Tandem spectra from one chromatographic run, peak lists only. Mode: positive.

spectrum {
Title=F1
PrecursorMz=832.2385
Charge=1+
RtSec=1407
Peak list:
147.066  13
149.045  25
221.084  50
225.043  13
239.095  10
266.999  13
281.051  54
285.010  16
299.062  26
341.018  28
355.070  100
359.029  14
400.985  14
415.037  23
}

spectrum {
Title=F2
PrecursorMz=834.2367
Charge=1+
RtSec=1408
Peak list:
147.066  24
149.045  48
221.084  72
266.999  21
281.051  67
282.051  24
283.048  26
299.062  31
341.018  30
343.016  22
355.070  100
356.070  50
357.068  66
417.035  21
}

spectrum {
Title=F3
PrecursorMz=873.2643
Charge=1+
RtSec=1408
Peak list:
353.161  33
597.594  30
697.578  32
710.597  42
814.137  21
815.021  100
837.722  50
840.260  46
854.007  29
855.451  73
856.780  34
858.753  43
861.760  21
870.689  32
}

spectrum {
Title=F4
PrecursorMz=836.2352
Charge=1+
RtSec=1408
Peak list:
149.045  46
221.084  60
222.085  24
223.081  36
281.051  47
282.051  26
283.048  46
343.016  28
355.070  54
356.070  54
357.067  100
358.068  38
359.064  27
417.035  24
}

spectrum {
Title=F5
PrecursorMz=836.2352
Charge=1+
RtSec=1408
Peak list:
269.010  9
281.059  16
282.036  12
283.032  17
355.093  51
356.111  49
357.086  100
358.066  40
359.059  30
431.091  14
505.073  16
506.111  11
507.104  13
819.256  11
}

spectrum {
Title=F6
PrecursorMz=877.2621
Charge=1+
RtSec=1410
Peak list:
355.124  70
446.337  39
461.005  100
540.931  77
637.146  38
654.688  36
694.538  29
760.689  34
790.004  47
790.922  84
795.666  45
817.063  100
844.841  31
859.942  38
}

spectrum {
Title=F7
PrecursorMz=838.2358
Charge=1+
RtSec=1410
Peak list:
149.045  61
221.084  57
222.085  36
223.081  55
281.051  31
282.051  36
283.048  56
343.014  31
355.071  37
356.071  44
357.067  100
358.067  79
359.064  74
654.615  37
}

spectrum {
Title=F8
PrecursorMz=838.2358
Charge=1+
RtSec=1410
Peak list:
283.021  22
284.002  12
355.054  30
356.059  38
357.061  100
358.032  71
359.016  76
360.083  25
433.041  13
506.142  13
507.096  20
778.601  26
779.614  12
821.064  16
}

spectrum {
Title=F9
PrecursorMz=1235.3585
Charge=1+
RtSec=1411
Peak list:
281.144  15
341.027  8
355.106  33
356.091  11
357.031  11
429.085  30
430.119  13
431.164  9
503.185  16
505.081  11
1185.130  11
1186.500  56
1187.267  100
1201.399  18
}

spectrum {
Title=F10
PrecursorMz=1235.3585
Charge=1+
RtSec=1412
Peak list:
281.055  7
342.093  6
355.008  39
356.084  8
428.461  7
429.153  58
430.247  18
503.037  17
504.126  13
1184.575  22
1185.572  51
1186.216  100
1199.573  7
1200.313  18
}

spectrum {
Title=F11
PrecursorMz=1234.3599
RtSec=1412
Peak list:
281.079  8
325.046  5
341.055  12
355.077  28
371.159  5
429.056  33
445.192  5
503.042  19
1183.563  5
1185.106  100
1199.313  12
}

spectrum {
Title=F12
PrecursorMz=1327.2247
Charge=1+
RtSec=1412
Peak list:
1012.956  8
1100.298  12
1101.061  12
1115.135  11
1188.823  40
1189.484  11
1202.186  14
1202.985  15
1205.054  52
1220.918  50
1243.242  37
1277.093  100
1293.057  72
1293.687  9
}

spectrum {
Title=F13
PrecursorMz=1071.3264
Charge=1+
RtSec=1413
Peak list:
281.212  51
341.062  41
355.165  85
357.210  56
371.127  100
372.210  68
373.152  47
429.036  36
430.231  32
431.142  35
445.287  95
446.211  79
447.180  50
727.539  66
}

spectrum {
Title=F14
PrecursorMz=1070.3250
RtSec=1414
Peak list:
267.116  9
281.046  14
324.901  10
341.017  17
355.104  47
371.115  44
415.069  6
429.207  31
445.181  50
503.206  15
519.120  14
982.215  5
1013.514  54
1014.751  100
}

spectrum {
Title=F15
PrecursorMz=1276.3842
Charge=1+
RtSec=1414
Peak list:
325.001  8
907.040  7
1099.796  12
1100.930  16
1115.039  62
1143.621  11
1187.255  11
1188.455  37
1189.084  100
1192.304  14
1194.918  8
1225.959  10
1239.064  12
1260.138  12
}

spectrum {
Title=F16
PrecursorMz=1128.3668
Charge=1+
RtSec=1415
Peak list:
294.820  23
355.144  100
371.265  23
415.015  18
504.212  40
846.752  31
1034.098  42
1038.443  38
1074.955  26
1077.733  18
1080.750  21
1110.800  74
1113.161  38
1114.746  43
}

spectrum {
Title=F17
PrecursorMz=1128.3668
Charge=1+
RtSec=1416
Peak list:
264.950  31
341.218  22
355.047  87
371.108  26
415.083  31
429.031  71
503.068  39
772.429  25
966.093  45
1037.359  100
1038.888  34
1040.205  87
1074.906  22
1113.575  35
}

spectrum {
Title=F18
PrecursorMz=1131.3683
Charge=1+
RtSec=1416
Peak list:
282.247  43
355.183  76
356.041  78
429.058  42
430.111  76
432.279  47
594.887  50
988.670  44
1015.625  48
1027.127  64
1040.296  100
1043.233  54
1095.599  57
1114.240  50
}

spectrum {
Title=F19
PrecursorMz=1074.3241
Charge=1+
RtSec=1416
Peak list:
267.023  34
354.975  67
356.078  49
357.185  50
371.056  47
373.094  55
430.200  42
431.005  35
445.067  58
447.139  58
448.135  41
449.088  32
728.513  61
729.619  100
}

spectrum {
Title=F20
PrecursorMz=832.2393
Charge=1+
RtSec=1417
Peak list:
147.066  14
149.045  26
221.084  51
225.043  13
239.095  10
266.999  12
281.051  53
285.009  15
299.062  26
341.017  31
355.070  100
359.028  15
400.985  13
415.037  24
}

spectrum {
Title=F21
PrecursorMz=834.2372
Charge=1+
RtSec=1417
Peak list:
147.066  23
149.045  49
221.084  65
225.043  19
281.051  68
282.051  19
283.048  20
299.061  25
341.017  27
355.070  100
356.070  40
357.067  64
415.037  19
417.037  18
}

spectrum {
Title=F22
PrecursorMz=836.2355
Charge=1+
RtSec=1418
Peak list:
147.065  25
149.045  48
221.084  53
222.085  27
223.080  31
281.051  46
283.048  54
343.013  26
355.070  61
356.070  57
357.067  100
358.068  35
359.065  24
417.033  31
}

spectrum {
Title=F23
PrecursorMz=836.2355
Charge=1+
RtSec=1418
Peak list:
281.036  15
281.982  11
283.026  17
355.063  49
356.081  50
357.009  100
358.042  38
359.052  21
430.070  7
431.030  13
432.106  8
505.076  17
507.125  9
819.215  13
}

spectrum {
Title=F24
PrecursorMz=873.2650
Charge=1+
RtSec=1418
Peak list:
297.322  50
454.794  52
651.908  33
796.382  57
797.664  100
812.894  60
814.412  56
815.739  77
830.949  54
837.846  89
842.547  74
855.641  63
856.849  71
863.773  57
}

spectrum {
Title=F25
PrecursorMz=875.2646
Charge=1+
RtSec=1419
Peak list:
542.403  65
587.440  29
601.510  34
712.675  44
766.660  30
785.706  40
795.714  100
815.706  29
816.664  37
838.055  31
839.666  52
845.631  27
859.578  24
862.013  29
}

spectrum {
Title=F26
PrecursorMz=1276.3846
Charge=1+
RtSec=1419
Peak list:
428.924  12
891.022  7
924.271  12
966.187  7
1010.949  13
1012.046  7
1113.217  11
1114.158  30
1186.363  6
1187.945  100
1191.871  8
1223.028  10
1229.723  6
1258.822  6
}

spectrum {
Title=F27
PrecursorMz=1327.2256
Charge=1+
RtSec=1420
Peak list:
1100.077  15
1113.317  11
1114.232  19
1188.186  25
1202.342  17
1203.375  14
1204.209  24
1211.345  11
1220.223  24
1242.494  17
1275.224  12
1276.270  19
1290.519  12
1292.076  100
}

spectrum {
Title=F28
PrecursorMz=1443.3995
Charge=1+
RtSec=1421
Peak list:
341.110  13
355.123  40
356.135  19
357.123  11
429.143  43
430.123  29
431.169  16
445.127  11
503.153  24
504.154  10
505.137  13
1407.958  28
1408.664  69
1409.374  100
}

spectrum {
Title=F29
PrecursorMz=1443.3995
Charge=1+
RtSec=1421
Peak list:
340.995  11
342.014  8
355.008  36
356.080  10
371.193  8
429.042  49
430.075  20
445.189  7
503.058  22
504.104  12
1391.766  9
1406.582  21
1407.407  24
1408.238  100
}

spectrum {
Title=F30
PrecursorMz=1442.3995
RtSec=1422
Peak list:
340.938  15
355.012  36
371.171  6
429.038  52
445.166  8
503.078  32
519.201  5
577.158  4
1405.797  26
1407.047  100
}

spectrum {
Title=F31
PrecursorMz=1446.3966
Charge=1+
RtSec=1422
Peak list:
341.101  15
355.136  24
356.121  18
357.071  22
428.985  20
430.282  14
431.104  24
432.178  9
503.249  9
504.133  10
505.170  18
1409.146  20
1410.554  82
1411.319  100
}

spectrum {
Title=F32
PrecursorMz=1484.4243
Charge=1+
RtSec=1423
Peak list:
449.174  80
1115.563  100
1149.123  62
1159.908  99
1323.079  32
}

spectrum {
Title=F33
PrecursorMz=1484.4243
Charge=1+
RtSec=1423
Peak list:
817.227  26
965.221  33
1133.404  70
1255.122  42
1308.271  37
1319.541  36
1321.800  29
1343.231  80
1358.633  57
1393.833  93
1396.061  49
1432.771  45
1449.251  100
1466.369  44
}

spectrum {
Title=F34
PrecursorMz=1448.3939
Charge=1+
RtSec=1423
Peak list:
324.255  72
328.860  78
374.378  83
396.176  79
413.943  62
496.117  92
592.084  91
600.586  74
656.162  100
922.772  97
1084.033  76
1165.575  79
1341.726  73
}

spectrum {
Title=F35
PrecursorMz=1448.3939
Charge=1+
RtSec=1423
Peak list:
355.065  1
356.109  1
357.115  1
429.097  1
430.131  1
431.155  2
432.056  1
447.324  1
503.438  1
505.145  1
1411.605  3
1412.690  3
1413.307  6
1448.403  100
}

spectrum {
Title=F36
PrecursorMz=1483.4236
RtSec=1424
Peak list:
815.207  40
817.242  48
834.612  38
1039.265  42
1269.118  52
1285.888  79
1318.202  74
1328.391  65
1342.422  70
1358.212  73
1390.967  55
1392.221  53
1395.052  100
1448.381  74
}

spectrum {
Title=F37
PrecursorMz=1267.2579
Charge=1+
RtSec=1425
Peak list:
878.873  5
952.725  5
1041.018  10
1054.300  6
1128.425  17
1129.206  29
1144.960  9
1160.960  18
1180.958  8
1190.902  6
1216.243  19
1217.110  100
1233.127  58
}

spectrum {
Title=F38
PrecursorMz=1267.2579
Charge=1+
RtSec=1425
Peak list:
1054.130  9
1101.945  5
1127.946  28
1143.954  9
1158.957  6
1160.195  31
1178.947  6
1190.113  10
1216.115  100
1217.939  5
1232.234  68
1233.619  15
1234.252  6
1251.552  5
}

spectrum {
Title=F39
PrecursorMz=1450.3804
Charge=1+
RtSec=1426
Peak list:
1414.629  100
}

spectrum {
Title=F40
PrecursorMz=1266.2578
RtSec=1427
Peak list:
849.876  9
1053.004  16
1127.182  37
1143.094  9
1159.059  40
1177.908  16
1189.120  11
1213.873  12
1215.172  100
1230.671  15
1231.327  59
1232.043  12
1232.920  13
1250.470  11
}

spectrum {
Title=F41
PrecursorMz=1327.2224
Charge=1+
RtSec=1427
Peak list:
909.094  17
1042.088  13
1102.181  19
1116.129  34
1130.181  14
1189.111  18
1190.602  20
1203.925  16
1206.039  45
1222.160  100
1238.867  9
1278.132  66
1280.165  32
1294.165  44
}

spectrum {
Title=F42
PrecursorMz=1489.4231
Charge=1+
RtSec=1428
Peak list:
375.128  31
377.017  21
633.282  22
1137.711  22
1262.107  31
1267.484  20
1385.091  21
1399.269  23
1401.382  37
1437.814  40
1453.342  21
1456.160  28
1472.327  43
1473.396  100
}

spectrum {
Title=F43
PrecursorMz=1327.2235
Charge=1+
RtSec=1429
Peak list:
1055.429  10
1131.100  11
1149.499  18
1189.134  70
1198.959  11
1201.383  13
1205.060  72
1221.166  82
1240.796  13
1276.960  100
1291.478  18
1292.619  22
1293.248  63
1311.093  18
}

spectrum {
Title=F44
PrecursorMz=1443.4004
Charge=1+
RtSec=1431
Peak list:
325.072  12
341.169  30
342.073  15
355.077  43
429.061  73
430.132  15
431.099  11
504.171  18
505.364  12
577.215  10
1169.286  11
1407.310  11
1408.516  53
1409.240  100
}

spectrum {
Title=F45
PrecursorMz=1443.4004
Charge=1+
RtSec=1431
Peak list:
324.993  13
340.904  24
355.069  71
429.068  100
430.248  27
503.143  13
504.165  10
576.838  10
1221.049  13
1392.184  22
1405.857  14
1406.754  16
1407.674  77
1408.341  99
}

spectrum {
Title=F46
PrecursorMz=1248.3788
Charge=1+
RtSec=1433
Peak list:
281.047  42
285.105  21
327.016  36
355.059  79
356.114  24
429.107  82
430.078  35
503.164  53
1042.438  18
1073.096  30
1087.037  41
1160.931  52
1186.300  100
1231.929  19
}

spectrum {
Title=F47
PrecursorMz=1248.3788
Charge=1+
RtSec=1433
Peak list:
355.140  100
429.072  100
502.958  91
651.130  14
946.077  27
947.331  16
1025.315  21
1026.094  18
1159.334  25
1160.061  57
1185.290  87
1190.179  19
1203.794  13
1213.363  26
}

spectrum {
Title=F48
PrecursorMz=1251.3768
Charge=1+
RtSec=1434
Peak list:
281.949  33
355.083  78
429.115  45
431.022  39
490.255  31
505.280  29
866.798  29
951.306  38
1028.996  72
1163.341  88
1187.445  92
1188.381  100
1189.304  26
1215.954  53
}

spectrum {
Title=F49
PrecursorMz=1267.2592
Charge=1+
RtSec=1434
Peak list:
1040.021  17
1041.116  11
1071.175  22
1127.651  22
1129.064  47
1134.637  14
1161.075  61
1179.925  44
1203.046  12
1216.067  13
1217.057  77
1233.001  100
1249.695  20
1253.413  13
}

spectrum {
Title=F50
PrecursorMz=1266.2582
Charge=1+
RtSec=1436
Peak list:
565.078  10
1015.106  15
1128.298  17
1144.300  18
1160.006  20
1171.128  15
1179.133  21
1180.022  17
1181.925  10
1207.079  14
1216.226  100
1217.604  11
1232.302  50
1249.868  10
}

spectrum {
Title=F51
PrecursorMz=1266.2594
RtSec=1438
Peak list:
848.937  22
863.166  32
1039.165  36
1127.247  43
1140.968  26
1176.277  34
1177.745  100
1178.990  74
1207.159  26
1215.184  92
1217.502  28
1230.100  30
1231.277  88
1250.028  55
}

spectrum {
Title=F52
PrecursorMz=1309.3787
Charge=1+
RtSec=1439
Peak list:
281.166  8
340.906  10
355.087  27
356.087  20
357.069  9
429.119  30
445.218  12
503.266  21
504.124  10
504.970  9
1259.450  20
1260.252  18
1261.225  100
1275.350  34
}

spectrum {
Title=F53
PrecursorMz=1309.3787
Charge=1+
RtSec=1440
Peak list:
340.983  16
355.109  64
356.019  23
428.956  26
430.115  23
446.197  12
503.107  39
504.149  27
1243.412  15
1258.747  38
1259.595  28
1260.343  100
1273.883  19
1274.543  39
}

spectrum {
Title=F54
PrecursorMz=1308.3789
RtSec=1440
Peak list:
281.081  14
341.145  22
355.067  57
371.178  8
429.072  45
445.207  6
502.987  50
577.143  18
1243.288  7
1257.497  8
1258.676  37
1259.331  100
1272.588  5
1273.328  18
}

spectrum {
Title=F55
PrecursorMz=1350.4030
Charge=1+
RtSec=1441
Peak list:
430.119  69
614.353  70
907.136  33
1173.115  22
1188.579  49
1189.227  56
1247.251  52
1261.182  14
1263.065  39
1288.218  19
1291.419  26
1332.891  18
1334.250  24
1335.132  100
}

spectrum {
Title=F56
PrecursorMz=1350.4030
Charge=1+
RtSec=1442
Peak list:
354.942  36
1040.619  33
1099.054  31
1147.691  29
1174.041  74
1188.197  100
1208.108  23
1261.984  98
1265.198  54
1290.861  56
1292.007  25
1302.367  36
1303.144  25
1328.625  29
}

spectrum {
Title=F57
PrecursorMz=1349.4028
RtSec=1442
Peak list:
549.177  36
1054.223  54
1099.306  37
1173.035  65
1199.083  54
1261.035  100
1263.858  20
1290.410  28
1292.913  18
1293.859  13
1299.712  19
1305.782  21
1321.377  32
1331.534  29
}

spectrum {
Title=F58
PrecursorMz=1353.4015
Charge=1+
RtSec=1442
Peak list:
535.109  48
922.806  58
952.969  29
1032.827  47
1056.766  29
1130.772  39
1175.164  37
1177.084  33
1177.882  30
1262.300  33
1264.298  35
1265.049  100
1294.499  43
1338.736  29
}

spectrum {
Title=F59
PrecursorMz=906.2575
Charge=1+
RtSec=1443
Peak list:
147.066  19
149.045  39
221.084  75
225.043  30
266.999  18
281.051  58
285.010  21
299.062  28
341.018  93
355.070  100
359.029  43
400.985  20
415.037  18
429.088  31
}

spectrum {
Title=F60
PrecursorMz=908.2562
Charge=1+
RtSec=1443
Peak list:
147.066  31
149.045  62
221.084  100
225.043  40
281.051  71
299.062  35
341.018  98
342.018  46
343.016  47
355.070  97
356.071  48
357.067  52
359.029  50
361.026  26
}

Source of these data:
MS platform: LTQ Velos ETD
Preparation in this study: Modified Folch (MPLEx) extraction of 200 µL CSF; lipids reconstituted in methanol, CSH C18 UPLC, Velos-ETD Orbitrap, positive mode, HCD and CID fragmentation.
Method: lipidomics LC-MS/MS positive mode
Run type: pooled QC
Project: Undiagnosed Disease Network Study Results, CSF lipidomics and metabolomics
